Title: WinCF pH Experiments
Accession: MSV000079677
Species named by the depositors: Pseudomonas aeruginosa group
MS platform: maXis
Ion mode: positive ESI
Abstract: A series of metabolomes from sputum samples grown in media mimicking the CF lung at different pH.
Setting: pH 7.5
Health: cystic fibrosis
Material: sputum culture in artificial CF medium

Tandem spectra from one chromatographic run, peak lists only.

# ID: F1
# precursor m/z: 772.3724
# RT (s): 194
mz|Int.
173.0557|137
183.1457|228
211.1434|380
212.1633|154
227.1029|139
245.0767|128
261.1403|235
286.1384|199
302.0947|213
352.1538|169
358.1963|999
359.2031|177
399.2330|198
415.1798|231
488.2346|130
512.2420|269
625.3235|132
772.3728|830

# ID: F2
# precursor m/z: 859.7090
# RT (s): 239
mz|Int.
100.8815|149
129.0643|132
197.1093|130
199.1041|151
207.0754|138
217.1172|999
218.1200|240
253.1123|123
321.1291|134
359.1649|123
417.2458|138
569.2532|143
598.9403|160
621.2795|136
649.6699|125
668.3460|203
710.8209|128
755.9370|136

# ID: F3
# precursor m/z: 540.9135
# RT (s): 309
mz|Int.
121.0266|88
152.9994|261
154.0052|69
182.0698|80
202.9500|108
210.0676|293
352.9458|838
353.9508|195
354.9458|999
355.9521|89
356.9450|117
379.0327|716
380.0367|135
381.0305|856
382.0335|231
444.9270|74
538.9222|184
540.9138|383

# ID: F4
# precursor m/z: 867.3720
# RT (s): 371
mz|Int.
217.0618|32
275.3150|34
314.2769|59
333.1951|33
376.9502|33
437.1934|60
438.1901|48
450.3361|32
453.1684|999
454.1708|238
454.2295|74
455.1669|195
456.1804|34
465.1870|34
521.1747|37
540.1914|31
605.5431|43
616.7397|40

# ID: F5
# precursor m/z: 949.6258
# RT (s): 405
mz|Int.
104.0994|137
133.0925|170
140.0661|139
184.0731|229
253.7263|182
338.9893|180
352.2108|139
382.2328|158
395.2442|139
478.3200|196
496.3383|999
496.4186|210
497.3422|730
498.3626|170
519.3264|144
714.6048|149
744.6013|149
876.1297|177

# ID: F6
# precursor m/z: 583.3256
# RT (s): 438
mz|Int.
85.1020|166
109.0992|122
155.0084|999
173.0118|138
180.9956|136
186.0935|166
210.1881|148
249.2566|120
261.0358|156
301.1425|240
307.1819|156
307.2268|424
317.0629|166
321.2401|120
341.3012|402
453.3833|146
486.2793|124
543.3013|138

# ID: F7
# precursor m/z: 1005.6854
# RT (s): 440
mz|Int.
104.1070|64
184.0730|96
185.0741|64
244.0987|60
317.2133|65
341.3038|142
349.2661|73
409.2290|59
417.2297|60
482.3264|289
524.3716|999
524.4407|87
525.3725|233
526.2869|181
526.3796|90
546.3519|90
600.2352|58
748.1746|56

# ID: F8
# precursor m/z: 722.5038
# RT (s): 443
mz|Int.
87.0474|185
124.9969|237
133.0840|633
165.0885|237
177.1109|211
184.0725|999
237.2462|177
247.2086|316
255.1622|168
291.2314|261
341.3113|343
363.2218|172
395.2350|165
408.2934|189
577.5246|410
578.5248|311
579.5206|266
722.5064|213

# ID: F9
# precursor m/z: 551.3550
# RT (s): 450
mz|Int.
89.0564|52
98.0661|50
110.0704|48
116.0666|45
125.0022|45
127.0345|50
130.0823|48
171.0610|44
179.1411|45
184.0740|165
185.1206|44
199.0324|42
208.0946|46
272.2883|43
303.1561|46
344.3383|61
459.3011|44
551.3549|999

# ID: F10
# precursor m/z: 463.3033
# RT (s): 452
mz|Int.
98.9836|43
107.0527|44
140.0692|46
174.0981|41
186.0848|47
203.0756|38
207.0808|40
209.1081|42
215.0893|97
225.0467|60
235.1383|44
281.2568|45
294.1868|46
294.3145|122
355.2759|42
377.1917|112
461.3569|44
463.3034|999

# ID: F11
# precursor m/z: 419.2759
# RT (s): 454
mz|Int.
80.0532|99
98.0306|71
102.0909|89
136.0252|93
142.0607|81
142.9482|91
147.1198|78
148.1158|81
174.1373|98
184.0700|179
205.1514|82
229.0030|81
270.2747|73
293.1340|93
321.1996|102
353.2067|73
403.2104|80
419.2762|999

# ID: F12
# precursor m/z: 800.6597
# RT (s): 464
mz|Int.
137.0873|56
145.0191|56
184.0726|999
184.1015|56
185.0731|65
186.0804|63
254.2588|57
264.2680|121
309.1743|69
317.2444|70
590.5859|60
602.5923|137
603.5930|73
604.5904|60
620.5986|121
621.6136|76
661.6169|86
783.6696|76

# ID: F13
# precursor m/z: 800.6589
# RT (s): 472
mz|Int.
183.9406|42
184.0715|999
184.1139|39
186.0724|47
252.2685|74
264.2685|210
265.2694|82
282.2824|68
328.2311|36
365.1183|38
446.3366|38
560.5034|37
602.5848|95
603.5959|87
620.5999|57
659.6066|52
660.5947|40
661.6122|62

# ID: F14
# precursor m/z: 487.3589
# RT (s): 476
mz|Int.
103.0392|134
112.1090|118
121.0556|146
132.0989|193
133.1038|136
140.0799|164
179.0002|128
184.0728|128
187.0677|172
213.0502|118
219.1281|144
242.2260|139
265.2786|128
272.0261|185
279.1339|139
349.2358|154
433.1524|131
487.3621|999

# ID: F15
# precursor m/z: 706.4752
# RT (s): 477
mz|Int.
85.0981|166
168.1075|144
184.0738|999
185.0739|253
205.1094|159
247.2168|171
267.2411|147
291.2288|347
313.2449|166
333.2999|154
339.2906|156
350.2635|152
373.2347|159
379.2414|156
406.2943|236
566.5552|221
605.5543|241
706.4688|154

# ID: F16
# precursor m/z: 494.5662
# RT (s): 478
mz|Int.
86.0931|140
123.1402|134
125.0623|127
127.0755|136
141.1030|122
152.0759|158
154.0927|131
165.0315|149
168.1488|122
184.0702|160
194.1287|136
229.0034|191
335.2552|142
367.8053|145
414.3401|218
436.1739|142
471.1693|125
494.5674|999

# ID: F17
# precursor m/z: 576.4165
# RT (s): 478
mz|Int.
121.0666|224
149.0975|137
186.1825|141
250.0789|146
251.0985|144
279.1939|151
280.1613|183
291.2320|249
301.1434|280
305.2488|153
311.2542|202
321.2412|249
347.0922|171
352.2739|146
362.2718|166
531.3660|139
567.3620|141
576.4182|999

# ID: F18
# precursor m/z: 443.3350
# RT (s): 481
mz|Int.
79.0532|129
117.0667|123
118.1338|154
123.0782|114
131.0408|112
137.0636|131
138.0918|125
150.0527|110
152.0977|141
182.0930|116
190.1414|116
225.1330|116
252.2397|116
297.3248|120
343.3062|139
367.3207|116
371.2476|127
443.3380|999

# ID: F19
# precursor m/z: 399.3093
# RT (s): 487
mz|Int.
62.0057|66
95.1066|90
97.0649|75
101.0574|78
125.0914|86
133.1040|68
136.1230|66
157.0981|71
184.0735|120
203.1808|73
231.0810|66
264.2659|75
296.2965|95
297.2982|117
329.2916|73
369.2673|79
397.3040|67
399.3066|999

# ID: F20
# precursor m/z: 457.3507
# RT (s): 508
mz|Int.
96.0862|145
98.0939|204
111.1146|125
114.0859|122
136.0813|113
139.1079|130
144.0798|170
156.1404|123
164.8352|134
198.2190|118
229.1542|127
261.1320|114
285.1647|120
325.3085|291
326.3167|155
440.4057|163
455.5015|129
457.3504|999

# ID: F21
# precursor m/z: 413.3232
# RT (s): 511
mz|Int.
95.0850|164
96.0860|159
107.0815|159
115.0751|157
118.0870|169
118.9650|136
149.1301|140
173.0139|157
184.0730|164
230.1357|140
235.0925|136
236.1391|136
242.8204|147
327.0690|152
356.2732|143
396.4090|140
397.4200|193
413.3213|999

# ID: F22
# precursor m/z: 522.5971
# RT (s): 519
mz|Int.
85.0945|51
95.0832|60
111.1158|62
135.1182|52
140.0636|47
177.1621|49
184.0746|68
198.0648|50
241.0861|47
245.1463|51
263.0851|65
270.3183|68
273.1751|54
305.2021|53
348.3638|49
381.3306|53
438.2565|54
522.5960|999

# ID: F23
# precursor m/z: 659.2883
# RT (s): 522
mz|Int.
44.9987|83
90.1101|85
119.0829|175
127.0845|75
139.9131|75
184.0730|92
201.1456|77
263.1290|94
264.2666|176
280.2663|114
319.2680|81
323.1857|96
461.2506|76
469.8931|83
520.5038|151
583.2488|171
639.3211|76
659.2880|999

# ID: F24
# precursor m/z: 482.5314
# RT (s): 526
mz|Int.
109.1030|138
121.0580|131
137.0617|127
184.0732|145
201.1347|129
222.0485|142
249.1498|145
252.2342|158
254.2831|211
258.2797|211
282.3186|154
286.3240|147
296.1820|160
464.5175|267
465.5269|236
480.5103|256
480.5517|454
482.5285|999

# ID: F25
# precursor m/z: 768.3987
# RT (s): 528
mz|Int.
86.0942|241
125.0046|149
128.0821|139
129.0733|153
132.0999|999
133.1031|178
184.0729|739
186.0749|155
341.3048|149
458.2922|135
525.1803|151
581.2476|163
625.5216|149
626.5226|206
627.5330|409
628.5468|288
637.3011|517
638.3133|306

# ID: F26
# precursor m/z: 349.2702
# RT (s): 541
mz|Int.
76.8770|56
86.0905|62
94.0607|58
98.9825|122
121.1024|84
124.0876|55
124.9977|230
153.0903|73
180.1701|63
184.0736|999
201.7639|55
206.1499|66
207.1281|55
245.1779|66
257.2630|58
264.2711|609
265.2715|116
347.2426|91

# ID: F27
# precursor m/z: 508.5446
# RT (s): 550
mz|Int.
103.0999|37
123.1193|35
140.0672|51
205.0465|35
214.8940|32
256.2625|81
260.0792|38
268.2920|32
282.3155|72
284.2992|62
290.2354|32
293.2844|34
296.3357|37
313.2381|32
388.2606|34
393.3652|33
492.5530|36
508.5450|999

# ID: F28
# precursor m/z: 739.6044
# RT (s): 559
mz|Int.
123.1136|39
164.0048|41
184.0727|388
186.0787|78
234.2916|38
273.1485|39
286.3468|40
313.2702|54
314.2748|42
341.3115|39
371.2401|53
381.2979|999
382.3028|381
600.4914|58
601.5187|46
603.5427|57
736.5833|44
737.3802|44

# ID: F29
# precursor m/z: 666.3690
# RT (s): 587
mz|Int.
213.1573|138
223.0527|118
265.2691|160
269.1945|112
271.2060|217
279.1161|200
311.2989|130
335.1798|280
336.1794|226
433.1504|206
453.1166|283
509.1887|654
510.1852|319
565.2507|122
621.3123|999
622.3156|440
624.3051|122
663.4678|127

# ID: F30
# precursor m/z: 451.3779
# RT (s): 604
mz|Int.
107.0838|380
110.1040|319
152.1154|309
183.1143|333
184.2054|333
196.2035|333
198.2249|333
202.2130|300
209.1949|319
226.2571|999
227.2036|314
231.1590|309
236.1702|419
240.2296|628
278.2784|314
282.3107|457
404.3061|319
436.4878|357

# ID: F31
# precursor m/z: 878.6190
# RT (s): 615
mz|Int.
127.0463|155
135.1143|405
184.0724|598
247.2389|222
264.2697|255
273.2603|213
283.9940|177
305.9797|249
494.5654|273
506.5015|278
518.4960|551
519.5007|477
536.5031|999
536.5935|184
537.5035|441
538.4982|177
698.5521|385
861.5997|184

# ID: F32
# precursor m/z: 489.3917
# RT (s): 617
mz|Int.
94.0643|878
118.0842|702
123.1202|714
128.0611|680
132.0989|702
135.1181|735
215.1386|856
259.1308|692
269.2269|714
303.2462|746
304.8788|692
319.2719|724
403.3145|724
443.3796|757
487.3589|889
487.3997|999
487.5059|823
489.3966|911

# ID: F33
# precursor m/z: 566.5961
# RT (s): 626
mz|Int.
95.0888|489
109.0999|694
111.1175|581
123.1156|892
205.2025|468
254.2227|468
264.2651|630
282.3151|510
284.2974|999
297.2833|482
300.2911|624
310.3098|801
364.3471|475
371.2778|524
425.3933|935
426.3975|638
564.5364|644
564.6042|992

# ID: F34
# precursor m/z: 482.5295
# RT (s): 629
mz|Int.
109.0952|21
123.1149|25
226.2500|34
230.2512|21
241.2151|21
250.2513|22
254.2836|218
255.2881|38
256.2629|23
256.2947|22
258.2785|86
259.2807|45
260.2837|23
282.3119|66
464.5184|118
465.5230|44
480.5494|406
482.5289|999

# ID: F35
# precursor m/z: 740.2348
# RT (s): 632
mz|Int.
164.0088|138
184.0732|498
185.0728|147
230.1362|129
601.5244|284
603.5350|626
604.5308|99
699.2060|999
700.2109|575
701.2083|498
702.2040|288
702.2471|108
736.5803|161
736.7495|111
737.5683|143
737.6325|108
738.5055|137
738.7131|110

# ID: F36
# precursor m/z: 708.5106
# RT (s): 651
mz|Int.
184.0705|190
340.3497|30
439.2022|60
440.2042|51
495.2671|337
496.2650|176
497.2721|49
551.3284|633
552.3279|313
553.3327|47
607.3895|997
608.3973|396
609.3984|140
663.4534|999
664.4568|451
665.4600|90
666.4514|39
708.5207|47

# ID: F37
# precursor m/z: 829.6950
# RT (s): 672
mz|Int.
109.0724|98
149.0779|60
164.1191|100
165.1128|369
166.0971|642
167.0962|146
168.0777|60
168.1140|87
184.0721|999
185.0737|93
264.2697|220
265.2675|93
630.6127|113
631.6290|84
648.6216|198
649.6368|99
810.7295|74
811.6768|64

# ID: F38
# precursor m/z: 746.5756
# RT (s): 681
mz|Int.
86.0948|98
87.0975|112
109.0975|92
184.0721|999
262.2471|94
395.1564|101
412.3141|106
421.2296|91
482.5238|129
603.5332|343
604.5377|131
605.5475|465
606.5556|233
709.3773|884
710.3807|192
712.5748|98
744.5906|112
744.7678|98

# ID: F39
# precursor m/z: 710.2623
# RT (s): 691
mz|Int.
101.0691|80
184.0737|167
184.0943|65
199.1066|67
315.0591|94
551.3273|237
604.3710|75
651.2051|104
652.2051|98
663.4586|123
667.2386|999
668.2380|559
669.2349|578
670.2428|259
671.2493|83
672.2109|65
708.2645|92
710.2557|95

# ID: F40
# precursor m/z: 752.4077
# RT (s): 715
mz|Int.
143.0126|67
184.0723|72
184.1016|94
185.0811|73
205.1033|123
258.2964|69
283.3210|83
320.1784|79
342.3129|83
551.5107|81
613.5526|69
709.3829|999
710.1880|102
710.3840|397
711.3776|456
712.3838|357
713.3892|112
750.6116|73

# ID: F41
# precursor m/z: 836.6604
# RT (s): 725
mz|Int.
121.0623|221
184.0706|633
184.1081|136
185.0750|210
232.1276|140
242.9323|117
247.2111|117
284.2589|168
286.3036|106
350.2736|166
401.2261|131
414.2831|140
467.2643|104
580.5202|120
660.3433|117
697.4497|122
834.6138|223
836.6550|999

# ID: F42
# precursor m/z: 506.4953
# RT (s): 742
mz|Int.
85.0978|219
125.0863|225
240.2666|260
253.2757|279
254.2838|420
256.2680|501
256.3037|335
258.1614|269
270.3123|370
282.2737|241
282.3128|357
284.2947|579
284.3246|238
369.2197|216
447.3009|999
465.3183|301
492.5485|604
504.5134|607

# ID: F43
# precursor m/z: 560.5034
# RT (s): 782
mz|Int.
76.9134|11
110.0997|11
111.1179|14
124.0879|12
143.0578|15
156.1377|11
201.1316|16
274.2176|12
299.3064|11
372.1873|14
489.9102|12
525.9138|11
542.6425|11
543.0872|11
544.4453|13
557.5813|13
558.2656|13
560.5040|999

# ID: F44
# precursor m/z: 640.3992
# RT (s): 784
mz|Int.
90.0588|128
101.0685|223
136.0728|162
157.0848|142
231.0916|128
240.1096|439
241.1227|465
241.1931|134
242.1229|266
274.1835|136
300.1654|138
308.3341|140
399.2755|130
476.2726|160
508.5346|256
509.5551|165
638.3842|156
640.3981|999

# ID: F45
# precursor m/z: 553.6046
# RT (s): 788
mz|Int.
101.0680|251
111.0823|143
280.2980|150
289.3455|161
298.3089|232
299.3066|170
311.2972|279
392.1992|168
412.3797|152
483.5385|152
492.5467|196
508.4831|193
508.5462|999
509.5488|297
510.5544|285
510.6729|159
550.6289|559
551.6361|541

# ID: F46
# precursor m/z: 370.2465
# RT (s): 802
mz|Int.
45.9518|79
83.0592|70
86.9732|77
107.0581|78
108.0649|70
124.0840|999
125.0732|69
148.0952|96
213.1188|67
230.1516|107
246.1349|75
255.1366|83
268.2632|133
271.1604|107
282.8857|94
287.1410|74
300.8898|74
368.4323|93
